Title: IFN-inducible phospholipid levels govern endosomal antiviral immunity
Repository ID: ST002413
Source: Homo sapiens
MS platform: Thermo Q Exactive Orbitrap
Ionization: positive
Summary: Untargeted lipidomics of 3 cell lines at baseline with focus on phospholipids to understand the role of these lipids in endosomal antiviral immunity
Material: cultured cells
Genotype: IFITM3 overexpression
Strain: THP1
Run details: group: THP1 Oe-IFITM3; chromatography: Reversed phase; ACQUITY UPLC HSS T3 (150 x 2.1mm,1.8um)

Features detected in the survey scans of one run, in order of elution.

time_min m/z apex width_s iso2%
11.67 535.4715 2.3e4 4 -
11.67 509.4564 2.1e4 11 -
11.67 216.1594 1.5e4 12 -
11.67 942.8090 1.5e4 3 -
11.67 1266.9746 1.4e4 16 -
11.67 200.9966 1.4e4 10 -
11.67 341.3049 1.3e4 9 -
11.70 185.1648 1.3e5 228 -
11.70 910.8420 6.3e4 3 -
11.70 828.7448 4.5e4 4 -
11.70 802.7274 3.3e4 6 -
11.70 855.7630 2.7e4 5 -
11.70 682.6136 2.3e4 3 -
11.70 184.1828 2.2e4 123 -
11.70 966.8298 2.1e4 5 -
11.70 669.6573 2.0e4 4 -
11.70 764.7119 1.9e4 4 -
11.70 922.8404 1.7e4 3 -
11.70 726.6961 1.1e5 5 -
11.70 409.3825 4.3e4 5 -
11.70 155.1181 1.8e4 31 -
11.72 752.7120 1.6e5 5 -
11.72 950.8159 1.4e5 6 -
11.72 453.4298 2.8e4 3 -
11.72 138.0914 2.5e4 109 -
11.72 709.6687 2.0e4 3 -
11.72 509.4927 1.8e4 3 -
11.73 128.1071 2.1e5 264 -
11.73 778.7275 1.2e5 5 -
11.73 912.8001 1.1e5 7 -
11.73 843.6830 9.5e4 5 -
11.73 827.7090 8.3e4 5 -
11.73 131.1180 6.1e4 227 -
11.73 130.1227 5.2e4 251 -
11.73 183.1823 4.0e4 25 -
11.73 226.2166 3.1e4 125 -
11.73 210.1965 3.0e4 103 -
11.73 387.1801 2.7e4 75 -
11.73 216.1788 2.3e4 133 -
11.73 708.6639 2.3e4 4 -
11.73 213.1597 2.2e4 111 -
11.73 205.0859 1.9e4 49 -
11.73 155.1333 1.8e4 13 -
11.73 154.1227 1.7e4 5 -
11.73 290.0815 1.6e4 12 -
11.75 549.4872 2.7e5 5 -
11.75 869.6986 1.8e5 5 30
11.75 575.5027 1.8e5 5 -
11.75 853.7247 1.6e5 5 -
11.75 895.7140 1.4e5 5 -
11.75 138.1277 1.4e5 129 -
11.75 879.7397 1.3e5 5 -
11.75 804.7430 1.1e5 8 -
11.75 932.8630 1.1e5 5 -
11.75 906.8470 9.4e4 5 32
11.75 523.4717 8.6e4 5 -
11.75 958.8804 6.9e4 5 -
11.75 133.0682 6.9e4 206 -
11.75 918.8502 5.4e4 6 -
11.75 918.8049 4.7e4 5 -
11.75 892.8328 4.2e4 5 -
11.75 944.8220 4.1e4 7 -
11.75 171.1764 3.2e4 145 -
11.75 854.7604 2.8e4 9 -
11.75 212.1898 2.8e4 4 -
11.75 976.8325 2.6e4 4 -
11.75 1026.9027 2.4e4 6 -
11.75 684.6130 2.2e4 22 -
11.75 218.6937 2.1e4 4 -
11.75 906.7937 1.9e4 7 -
11.75 141.1204 1.5e4 53 -
11.76 941.8267 2.4e5 5 -
11.76 601.5187 7.8e4 5 -
11.76 921.7287 7.2e4 7 -
11.76 905.7551 7.0e4 5 -
11.76 944.8676 5.3e4 4 -
11.76 740.7120 3.4e4 5 -
11.76 938.8141 2.7e4 5 -
11.76 302.1962 2.4e4 87 -
11.76 392.2875 1.8e4 63 -
11.76 143.1178 1.4e4 11 -
11.76 932.8165 1.4e4 5 -
11.76 854.5818 1.4e4 5 -
11.76 880.8285 1.3e4 5 -
11.78 155.1479 7.5e4 35 -
11.78 155.1487 6.8e4 8 -
11.78 766.7277 5.1e4 6 -
11.78 682.6716 3.3e4 5 -
11.78 169.1638 2.6e4 12 -
11.78 985.8993 2.3e4 3 -
11.78 313.1432 1.7e4 40 -
11.78 1267.9785 1.4e4 10 -
11.78 155.1625 4.9e4 29 -
11.78 537.4877 4.8e4 6 -
11.78 967.8411 4.0e4 8 -
11.78 793.7460 2.9e4 7 -
11.78 155.1647 2.5e4 43 -
11.78 127.1181 2.4e4 75 -
11.78 182.1905 1.5e4 125 -
11.81 830.7585 1.2e5 8 -
11.81 198.1853 1.0e5 196 -
11.81 883.7142 5.5e4 3 -
11.81 563.5029 5.5e4 5 -
11.81 141.1339 5.0e4 3 -
11.81 867.7398 4.4e4 3 -
11.81 880.7756 3.7e4 7 -
11.81 841.7242 2.8e4 3 -
11.81 589.5187 2.7e4 3 -
11.81 894.7521 1.9e4 4 -
11.81 856.7752 1.4e5 7 -
11.81 172.1525 1.8e4 84 -
11.83 914.8160 2.4e5 5 -
11.83 952.8288 1.5e5 5 -
11.83 882.7929 1.0e5 9 -
11.83 240.1805 2.4e4 150 -
11.84 481.4613 1.2e5 5 -
11.84 507.4769 9.4e4 3 -
11.84 763.7163 6.8e4 3 -
11.84 536.5115 4.8e4 5 -
11.84 818.7581 4.7e4 7 -
11.84 696.6859 4.4e4 5 -
11.84 844.7732 4.2e4 7 -
11.84 940.8307 4.2e4 5 -
11.84 737.7009 4.2e4 3 -
11.84 978.8471 3.3e4 5 -
11.84 972.8557 3.0e4 24 73
11.84 934.8239 2.9e4 8 -
11.84 789.7321 2.6e4 3 -
11.84 987.8702 2.2e4 5 -
11.84 155.1751 2.0e4 59 -
11.84 269.2473 1.9e4 10 -
11.84 168.1495 1.8e4 61 -
11.84 316.2119 1.7e4 70 -
11.84 141.1566 1.7e4 27 -
11.84 1014.9042 1.6e4 5 -
11.84 802.6682 1.4e4 10 -
11.84 140.1263 1.4e4 95 -
11.86 921.8690 4.9e4 5 -
11.86 946.8359 4.8e4 6 -
11.86 213.1960 4.1e4 147 -
11.86 1028.9186 2.8e4 8 -
11.86 1002.9023 2.4e4 12 -
11.86 227.2118 2.3e4 85 -
11.86 877.0819 2.2e4 4 -
11.87 897.7295 3.0e5 4 27
11.87 135.0838 2.2e5 259 -
11.87 881.7558 2.0e5 5 10
11.87 960.8951 1.8e5 5 27
11.87 923.7455 1.7e5 5 -
11.87 551.5030 1.5e5 5 -
11.87 934.8783 1.2e5 4 17
11.87 907.7709 1.1e5 5 -
11.87 946.8819 1.1e5 4 -
11.87 986.9130 1.0e5 5 -
11.87 871.7141 9.7e4 4 -
11.87 872.7112 8.9e4 14 -
11.87 155.1609 7.4e4 152 -
11.87 855.7395 7.0e4 6 -
11.87 142.1360 6.7e4 265 -
11.87 972.8997 6.1e4 5 -
11.87 903.9122 5.6e4 5 -
11.87 903.7254 5.1e4 5 -
11.87 920.8616 5.0e4 7 -
11.87 163.1691 4.8e4 5 -
11.87 219.1976 4.3e4 5 -
11.87 870.7895 3.1e4 7 -
11.87 161.1535 2.8e4 20 -
11.87 225.7014 2.7e4 3 -
11.87 196.1808 2.6e4 123 -
11.87 1000.8879 2.5e4 13 -
11.87 562.5272 2.5e4 3 -
11.87 219.4485 2.3e4 3 -
11.87 547.4034 2.3e4 88 -
11.87 355.2885 2.2e4 110 -
11.87 140.1071 2.2e4 98 -
11.87 986.8682 2.0e4 7 -
11.87 183.0781 2.0e4 122 -
11.87 186.1489 2.0e4 35 -
11.87 1054.9371 1.8e4 5 -
11.87 459.3510 1.7e4 13 -
11.87 896.8041 1.6e4 6 -
11.87 279.2317 1.6e4 34 -
11.87 152.1070 1.5e4 56 -
11.87 242.2478 1.4e4 48 -
11.89 908.8090 7.0e4 10 -
11.89 414.3211 2.7e4 36 -
11.89 169.1624 2.6e4 23 -
11.89 267.1719 2.1e4 98 -
11.89 935.8291 2.0e4 5 -
11.89 767.5338 1.9e4 12 -
11.89 154.1227 1.6e4 8 -
11.89 150.1277 1.5e4 64 -
11.89 858.7901 3.3e5 8 -
11.89 954.8471 1.5e5 5 -
11.89 768.7429 8.8e4 5 -
11.89 199.1804 7.0e4 211 -
11.89 157.1609 5.0e4 256 -
11.89 969.8577 4.0e4 7 -
11.89 873.8064 2.8e4 10 -
11.89 146.1175 2.4e4 123 -
11.89 899.8187 2.1e4 9 -
11.92 794.7584 1.9e5 5 -
11.92 820.7741 1.8e5 7 -
11.92 591.5341 4.4e4 5 -
11.92 980.8609 3.6e4 8 -
11.92 565.5190 3.4e4 9 -
11.92 159.1128 3.0e4 151 -
11.92 710.7018 2.8e4 4 -
11.92 884.8054 2.2e5 7 -
11.92 910.8217 2.0e5 5 -
11.94 936.8379 4.4e4 8 -
11.94 872.8062 3.6e4 8 -
11.94 132.1329 1.8e4 11 -
11.95 846.7900 9.8e4 7 -
11.95 942.8472 5.2e4 6 -
11.97 839.7449 3.1e4 5 -
11.97 898.8203 2.8e4 7 -
11.97 200.1645 1.5e4 76 -
11.98 184.1889 3.2e5 285 -
11.98 509.4927 2.6e5 4 -
11.98 561.5237 1.4e5 5 -
11.98 791.7481 1.4e5 4 20
11.98 875.8209 1.1e5 8 -
11.98 817.7634 9.7e4 5 -
11.98 359.2401 8.0e4 8 -
11.98 901.8344 6.0e4 5 -
11.98 662.5864 4.9e4 4 -
11.98 843.7775 4.7e4 5 -
11.98 813.7297 3.9e4 4 -
11.98 765.7317 3.6e4 5 -
11.98 829.7034 3.5e4 4 -
11.98 855.7188 3.2e4 5 -
11.98 249.2482 2.7e4 34 -
11.98 211.1935 2.7e4 38 -
11.98 724.7181 2.3e4 5 -
11.98 182.1652 2.3e4 105 -
11.98 924.8357 2.1e4 5 -
11.98 810.5568 2.0e4 129 -
11.98 925.8339 2.0e4 8 -
11.98 865.7628 1.8e4 5 -
11.98 631.5658 1.7e4 4 -
11.98 238.2124 1.5e4 17 -
11.98 132.1021 1.5e4 34 -
11.98 935.8017 1.5e4 4 -
11.98 369.4284 1.4e4 12 -
12.00 886.8211 3.1e5 8 -
12.00 956.8630 2.1e5 6 -
12.00 605.5499 1.9e5 5 -
12.00 920.8521 1.5e5 9 -
12.00 925.7609 1.4e5 3 30
12.00 909.7864 1.1e5 5 -
12.00 899.7452 7.8e4 3 50
12.00 971.8736 7.0e4 5 -
12.00 988.9278 5.6e4 5 31
12.00 579.5346 5.5e4 5 -
12.00 883.7727 5.4e4 4 -
12.00 962.9085 4.8e4 5 -
12.00 587.5398 3.4e4 6 -
12.00 136.1121 3.3e4 166 -
12.00 951.7783 2.4e4 3 -
12.00 1056.9534 2.0e4 3 -
12.00 927.8493 1.8e4 7 -
12.00 975.8726 1.6e4 3 -
12.00 857.7194 1.6e4 10 -
12.00 129.1297 1.5e4 98 -
12.00 341.3050 1.3e4 10 -
12.01 974.9066 3.2e4 9 -
12.01 922.8631 2.2e4 10 -
12.01 169.1771 2.1e4 4 -
12.01 1008.8946 1.9e4 5 -
12.03 688.6022 1.3e5 5 14
12.03 183.1767 1.6e4 17 -
12.03 848.8058 3.4e5 6 -
12.03 796.7743 1.4e5 4 19
12.03 549.5237 7.9e4 5 -
12.03 523.5083 6.4e4 5 -
12.03 982.8787 6.3e4 5 -
12.03 805.7635 3.2e4 5 -
12.03 141.1459 2.9e4 123 -
12.03 738.7326 1.9e4 4 -
12.03 252.2432 1.7e4 54 -
12.03 288.2533 1.5e4 41 -
12.06 912.8373 1.1e5 8 -
12.06 874.8215 8.7e4 6 -
12.06 714.6178 5.1e4 4 -
12.06 715.6211 3.8e4 3 -
12.06 197.1974 2.3e4 24 -
12.06 944.8626 9.5e4 6 -
12.06 938.8534 8.0e4 5 -
12.06 921.8596 6.0e4 9 -
12.06 249.1851 1.7e4 88 -
12.08 136.0872 1.8e4 91 -
12.08 970.8779 1.7e4 6 -
12.09 900.8372 2.5e4 6 -
12.11 589.5550 2.8e5 5 -
12.11 845.7950 1.7e5 5 -
12.11 141.1339 5.6e4 17 -
12.11 152.1434 3.6e4 155 -
12.11 946.9182 3.0e4 3 -
12.11 183.1789 1.8e4 10 -
12.11 1155.0258 1.7e4 5 -
12.11 1129.0081 1.4e4 5 -
12.11 767.5343 1.4e4 45 -
12.12 819.7793 3.3e5 4 17
12.12 903.8490 2.8e5 4 -
12.12 577.5187 2.2e5 5 -
12.12 184.1696 2.1e5 215 -
12.12 857.7360 2.0e5 3 29
12.12 591.5710 1.9e5 5 -
12.12 984.8944 1.8e5 5 -
12.12 841.7612 1.6e5 4 -
12.12 215.1755 1.5e5 492 -
12.12 138.1278 1.5e5 92 -
12.12 883.7506 1.3e5 4 -
12.12 867.7771 1.0e5 5 -
12.12 973.8915 8.7e4 5 -
12.12 225.2092 7.0e4 35 -
12.12 920.9001 6.7e4 4 -
12.12 224.2121 6.2e4 155 -
12.12 948.8810 5.7e4 7 -
12.12 212.2008 5.6e4 186 -
12.12 425.2869 5.6e4 6 -
12.12 201.1597 5.1e4 209 -
12.12 929.8644 4.4e4 5 -
12.12 999.9060 3.9e4 5 -
12.12 793.7631 3.7e4 5 -
12.12 173.1285 3.7e4 170 -
12.12 953.7932 3.7e4 2 -
12.12 871.8102 3.0e4 4 -
12.12 911.8031 2.5e4 3 -
12.12 441.2610 2.5e4 61 -
12.12 928.7769 2.5e4 5 -
12.12 679.4815 2.3e4 88 -
12.12 227.2062 2.2e4 45 -
12.12 290.0816 1.9e4 91 -
12.12 126.0915 1.8e4 119 -
12.12 183.1773 1.7e4 67 -
12.12 893.7919 1.6e4 7 -
12.12 360.2437 1.5e4 17 -
12.12 628.5507 1.4e4 30 -
12.12 1025.9201 1.4e4 4 -
12.12 714.5873 1.4e4 11 -
12.12 464.9525 1.4e4 10 -
12.14 914.8525 1.4e5 6 -
12.14 1010.9095 5.9e4 5 -
12.14 129.1104 2.2e4 132 -
12.14 937.8196 1.7e4 3 -
12.14 399.3260 1.4e4 36 -
12.14 154.1229 1.4e4 22 -
12.14 161.1324 1.3e4 3 -
12.15 690.6179 1.5e5 5 -
12.15 940.8683 4.9e4 8 -
12.15 183.1823 4.0e4 4 -
12.17 824.8052 9.6e4 7 15
12.17 577.5547 8.3e4 7 -
12.17 551.5395 6.7e4 5 -
12.17 716.6335 4.3e4 5 -
12.18 876.8372 2.1e5 7 -
12.18 833.7947 2.3e4 4 -
12.18 855.7774 1.5e4 3 -
12.20 972.8946 4.7e4 6 -
12.20 902.8527 3.6e4 6 -
12.20 966.8845 1.5e4 6 -
12.21 183.1941 1.4e4 5 -
12.21 998.9101 1.3e4 4 -
12.24 617.5862 4.1e4 5 -
12.24 143.1542 3.4e4 194 -
12.26 916.8683 2.1e5 7 -
12.26 1012.9258 9.7e4 7 -
12.26 931.8804 9.1e4 7 -
12.26 869.7924 7.8e4 5 -
12.26 885.7668 6.8e4 5 -
12.26 873.8260 4.5e4 5 -
12.26 895.8080 3.4e4 5 -
12.26 1027.9376 3.4e4 5 -
12.26 911.7817 3.0e4 4 -
12.26 948.9321 2.8e4 4 -
12.26 957.8961 1.9e4 6 -
12.26 565.5553 3.2e5 5 9
12.26 905.8655 2.0e5 6 19
12.26 838.8211 1.5e5 5 15
12.26 847.8107 1.2e5 4 -
12.26 1315.2032 7.9e4 5 54
12.26 1289.1870 4.0e4 4 -
12.26 161.1324 2.4e4 5 -
12.26 170.1498 2.3e4 7 -
12.26 147.1168 1.8e4 5 -
12.26 175.1481 1.6e4 5 -
12.29 934.8783 2.7e5 5 32
12.29 942.8836 7.3e4 7 -
12.29 692.6333 6.6e4 5 -
12.29 671.5732 3.4e4 5 -
12.29 185.1728 2.8e4 162 -
12.29 197.1974 2.5e4 14 -
12.29 155.2083 2.0e4 31 -
12.29 1263.1723 1.4e4 4 -
12.29 1001.9239 6.2e4 7 -
12.29 968.8997 2.8e4 7 -
12.29 235.2330 2.2e4 29 -
12.29 464.9522 1.8e4 5 -
